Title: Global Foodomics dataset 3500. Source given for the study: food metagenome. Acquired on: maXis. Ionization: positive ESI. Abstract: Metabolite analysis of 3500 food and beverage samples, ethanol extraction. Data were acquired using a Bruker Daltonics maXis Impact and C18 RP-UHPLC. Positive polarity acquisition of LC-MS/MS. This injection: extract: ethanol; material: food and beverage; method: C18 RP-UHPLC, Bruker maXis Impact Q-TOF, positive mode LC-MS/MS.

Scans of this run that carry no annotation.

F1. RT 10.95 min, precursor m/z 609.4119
409.265 5
505.330 4
563.550 4
609.411 100

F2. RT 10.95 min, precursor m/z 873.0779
258.164 2
417.244 5
475.289 3
533.333 4
534.333 2
591.366 3
649.418 2
707.460 3
708.466 2
850.085 3
870.593 3
873.079 100

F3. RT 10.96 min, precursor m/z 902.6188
99.082 2
157.100 2
157.122 2
186.127 5
447.293 4
505.336 7
506.339 3
563.384 3
564.384 2
621.414 4
902.625 100

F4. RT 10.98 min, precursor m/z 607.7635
327.337 100
563.390 60

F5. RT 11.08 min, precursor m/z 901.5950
99.080 2
229.149 2
287.182 3
475.303 4
533.332 4
591.384 4
649.415 3
707.445 3
765.504 3
823.555 3
881.587 3
899.117 4
899.618 2
901.599 100

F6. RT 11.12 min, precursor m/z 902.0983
87.043 2
99.078 2
475.291 4
533.326 3
591.364 5
649.411 4
650.423 2
707.470 2
765.502 3
824.577 2
881.582 2
882.559 1
899.630 3
902.099 100

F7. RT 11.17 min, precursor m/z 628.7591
190.900 3
389.251 4
447.288 3
505.335 4
563.377 3
628.760 100

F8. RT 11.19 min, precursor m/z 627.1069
415.985 9
438.291 14
438.789 10
467.312 14
505.334 14
541.010 10
542.012 21
563.367 10
621.415 12
623.025 19
624.032 100
624.382 20
625.041 29
625.384 13

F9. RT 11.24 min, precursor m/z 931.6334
81.031 3
99.081 6
117.090 3
417.246 3
447.299 4
475.281 3
564.394 3
591.367 6
707.462 5
881.586 3
928.136 3
928.646 3
929.152 4
931.636 100

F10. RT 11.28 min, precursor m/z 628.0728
313.198 6
409.263 6
438.286 6
612.737 6
625.390 10
628.073 100

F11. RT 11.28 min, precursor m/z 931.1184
117.090 2
157.123 2
417.248 2
475.283 4
591.379 4
649.417 4
707.456 3
765.498 4
823.538 2
881.584 2
908.630 2
928.647 3
929.162 3
931.121 100

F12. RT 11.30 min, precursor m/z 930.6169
87.045 4
115.074 2
157.126 2
417.251 3
475.287 3
533.323 5
591.371 3
649.416 4
707.460 3
765.490 3
823.544 3
928.134 2
928.640 5
930.618 100

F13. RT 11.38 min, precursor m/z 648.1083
409.268 5
439.290 3
648.107 100

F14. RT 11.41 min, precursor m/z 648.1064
380.245 3
389.243 2
438.292 4
447.297 5
496.339 3
505.340 2
563.374 2
621.412 2
632.420 3
648.105 100

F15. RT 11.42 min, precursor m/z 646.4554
117.092 90
176.065 100
389.252 78
409.268 82
447.292 87
496.332 82
505.336 64
525.353 62
563.383 66
564.381 63
621.417 74
632.417 80

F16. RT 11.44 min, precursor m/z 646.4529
117.091 78
176.069 100
351.223 59
380.244 75
389.249 71
409.266 86
438.284 57
475.284 65
496.828 75
505.335 59
525.350 68
563.382 82
632.095 66
632.420 57

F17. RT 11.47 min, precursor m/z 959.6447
157.109 3
200.121 3
417.248 3
533.333 3
591.364 4
649.409 3
707.454 3
881.600 3
939.635 4
957.164 5
957.653 4
959.641 100

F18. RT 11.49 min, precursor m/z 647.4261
176.068 6
331.211 5
351.231 4
380.246 4
389.255 6
400.763 4
417.242 6
447.291 5
452.281 4
467.308 6
621.422 4
632.086 12
632.416 11
647.421 100

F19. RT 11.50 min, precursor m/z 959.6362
87.045 3
203.128 3
417.249 3
475.275 3
591.374 4
707.457 6
823.545 3
881.577 3
957.159 8
957.677 4
959.641 100

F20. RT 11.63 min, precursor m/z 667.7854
162.051 6
648.434 5
651.761 6
667.788 100

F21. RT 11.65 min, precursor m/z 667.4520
135.000 3
176.061 5
389.252 2
394.245 3
423.276 4
438.288 4
452.288 4
481.314 3
533.330 2
539.854 3
651.439 5
651.768 5
652.107 4
667.450 100

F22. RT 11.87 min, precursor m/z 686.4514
135.005 5
176.067 4
423.262 3
452.284 4
475.290 3
650.421 3
670.785 5
671.117 3
672.123 3
683.388 3
683.433 3
686.451 100

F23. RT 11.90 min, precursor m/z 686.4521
176.067 3
417.258 3
452.286 3
475.290 2
533.336 3
539.847 2
649.419 3
668.117 2
670.784 4
671.118 6
671.450 5
683.441 3
684.372 2
686.451 100

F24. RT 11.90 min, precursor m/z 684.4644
135.000 33
417.245 45
438.286 29
481.308 66
533.331 34
568.878 32
649.411 35
670.781 100
671.110 74
671.788 34

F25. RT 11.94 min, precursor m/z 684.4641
176.066 61
394.243 80
423.263 100
467.309 55
475.288 78
559.474 56
560.515 59
670.780 65
671.122 89
679.463 54

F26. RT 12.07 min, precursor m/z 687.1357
90.977 2
176.067 2
380.253 2
467.307 3
621.424 2
685.441 9
687.137 100

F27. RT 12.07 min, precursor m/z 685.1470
273.187 56
380.247 79
389.250 76
409.277 50
409.771 49
438.291 55
467.308 100
683.430 52

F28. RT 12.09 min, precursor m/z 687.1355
135.003 3
158.968 2
175.130 3
176.066 2
438.292 3
438.791 2
447.292 3
621.411 2
679.467 3
685.437 9
687.136 100

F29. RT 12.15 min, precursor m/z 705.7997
87.045 3
135.000 3
423.263 5
476.295 3
481.308 3
533.325 3
591.377 3
649.415 3
687.478 4
690.132 8
690.468 5
690.803 5
691.135 5
705.797 100

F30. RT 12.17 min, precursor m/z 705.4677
135.003 4
162.053 3
184.892 3
226.952 4
423.265 3
452.281 4
475.281 3
510.826 3
568.368 4
649.424 4
690.135 14
690.465 6
690.800 4
705.464 100

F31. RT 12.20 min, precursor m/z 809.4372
533.294 2
551.304 2
552.309 1
573.287 2
574.295 1
587.294 1
809.438 100

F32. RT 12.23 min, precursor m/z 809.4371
533.293 2
551.305 2
552.305 1
573.286 2
574.287 1
809.437 100

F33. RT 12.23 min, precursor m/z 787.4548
533.293 85
534.296 24
535.297 4
551.304 100
552.306 31
553.307 7
787.453 5

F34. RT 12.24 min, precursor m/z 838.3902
233.091 3
247.106 17
258.135 4
259.141 31
260.147 6
276.145 80
277.148 14
381.106 3
585.238 3
836.396 9
838.391 100

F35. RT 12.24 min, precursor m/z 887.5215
101.071 15
533.292 72
534.295 17
535.297 4
551.301 100
552.305 31
553.301 4
633.356 5
787.456 27
788.456 14

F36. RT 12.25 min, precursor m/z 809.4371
533.292 2
534.295 1
551.302 3
552.305 1
573.283 3
574.288 1
587.297 1
809.437 100

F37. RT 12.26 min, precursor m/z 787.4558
533.292 75
534.294 17
535.297 4
551.302 100
552.306 32
553.309 5
787.462 4

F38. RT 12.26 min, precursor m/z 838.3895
247.105 16
258.132 3
259.141 31
260.145 5
276.144 84
277.148 14
585.235 4
836.395 6
838.391 100

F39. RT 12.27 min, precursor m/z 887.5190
101.071 22
533.292 83
534.294 24
535.295 5
551.302 100
552.308 32
553.307 5
562.242 5
580.258 7
787.454 23
788.462 15

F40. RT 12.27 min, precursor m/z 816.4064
346.117 11
435.131 26
436.136 6
495.191 8
496.198 7
515.198 9
562.246 70
563.247 25
578.256 7
580.256 100
581.258 29
812.444 10
813.441 8
816.411 8

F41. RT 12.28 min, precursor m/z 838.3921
247.105 18
248.108 3
258.133 3
259.142 32
260.146 6
276.145 88
277.148 15
585.234 4
836.397 7
838.391 100

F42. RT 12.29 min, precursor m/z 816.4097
299.068 6
346.119 12
435.134 29
436.135 7
475.200 10
495.191 7
496.201 7
515.197 9
562.245 73
563.248 26
578.259 6
580.256 100
581.258 33
582.261 8

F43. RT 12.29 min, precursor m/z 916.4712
101.072 11
435.130 10
496.203 5
560.249 5
562.246 81
563.248 26
578.264 6
580.256 100
581.259 34
582.262 6
662.311 19
663.310 9
816.408 14
817.408 8

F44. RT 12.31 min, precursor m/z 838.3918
247.106 20
259.142 37
260.145 6
276.145 96
277.149 15
585.236 5
836.397 7
838.392 100

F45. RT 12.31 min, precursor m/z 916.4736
101.071 9
346.117 4
435.136 10
560.248 5
562.246 79
563.252 23
578.263 5
580.258 100
581.258 31
582.260 7
662.308 20
663.313 8
816.412 12
817.414 5

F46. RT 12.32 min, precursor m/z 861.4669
346.117 5
435.132 11
481.183 4
495.196 5
496.204 6
560.250 5
562.245 69
563.249 16
564.250 4
578.262 5
580.256 100
581.256 31
582.271 6
816.407 12

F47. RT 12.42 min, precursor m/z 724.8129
135.004 7
176.062 10
533.321 5
685.445 9
706.151 5
706.482 15
706.811 5
709.478 5
709.826 5
710.151 5
724.812 100

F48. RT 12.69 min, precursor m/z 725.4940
135.002 7
176.067 5
438.282 5
467.817 6
685.437 10
686.437 6
725.496 100

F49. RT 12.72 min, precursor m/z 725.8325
135.002 11
175.035 4
176.070 5
409.264 5
467.316 4
525.355 4
679.479 4
685.435 11
725.831 100

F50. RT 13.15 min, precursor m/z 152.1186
91.058 36
96.069 41
96.081 44
109.075 71
110.081 87
111.057 33
111.093 55
123.078 39
124.086 29
125.106 36
135.093 48
136.093 51
150.104 36
152.119 100
